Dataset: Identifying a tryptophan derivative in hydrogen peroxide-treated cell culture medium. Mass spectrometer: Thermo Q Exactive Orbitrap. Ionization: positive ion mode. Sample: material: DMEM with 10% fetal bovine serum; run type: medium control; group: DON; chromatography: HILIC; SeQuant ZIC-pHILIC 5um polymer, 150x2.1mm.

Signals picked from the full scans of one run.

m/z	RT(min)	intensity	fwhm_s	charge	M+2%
132.1288	7.14	3.1e5	5	-	-
86.0606	7.14	2.2e5	17	-	-
138.0183	7.14	4.8e4	17	-	-
155.0446	7.14	4.4e4	17	-	-
137.0265	7.14	4.2e4	18	-	-
175.0861	7.16	4.5e4	18	-	-
174.0756	7.16	4.2e4	29	-	-
262.1639	7.16	4.0e4	27	-	-
87.0939	7.18	3.3e5	5	-	-
192.0646	7.18	1.4e5	5	-	-
183.0870	7.20	2.5e5	16	-	-
139.0676	7.20	3.9e4	11	-	-
188.1275	7.23	4.5e5	16	1	-
194.0838	7.23	9.9e4	49	-	-
236.1234	7.23	4.8e4	24	-	-
137.0268	7.23	4.7e4	8	-	-
203.0807	7.25	2.1e5	21	-	-
144.1015	7.25	1.8e5	15	-	-
212.1494	7.25	1.5e5	20	-	-
102.0716	7.25	1.2e5	23	-	-
285.2161	7.25	8.8e4	12	-	-
329.1409	7.25	5.0e4	11	-	-
131.6816	7.25	4.7e4	13	-	-
125.0379	7.25	4.3e4	21	-	-
239.1017	7.25	3.9e4	23	-	-
139.0897	7.27	3.4e5	5	1	-
176.0652	7.27	2.8e5	17	-	-
154.0833	7.27	1.9e5	19	-	-
172.0391	7.27	8.9e4	31	-	-
342.1687	7.27	7.2e4	12	-	-
262.1098	7.27	5.2e4	12	-	-
120.0445	7.27	5.1e4	8	-	-
176.0909	7.27	5.0e4	26	-	-
135.1166	7.27	4.4e4	39	-	-
292.1945	7.27	3.7e4	8	-	-
140.1247	7.30	1.1e5	10	-	-
186.1230	7.30	8.9e4	28	-	-
183.0824	7.30	6.8e4	13	-	-
213.0935	7.30	5.9e4	18	-	-
387.1521	7.30	3.7e4	10	-	-
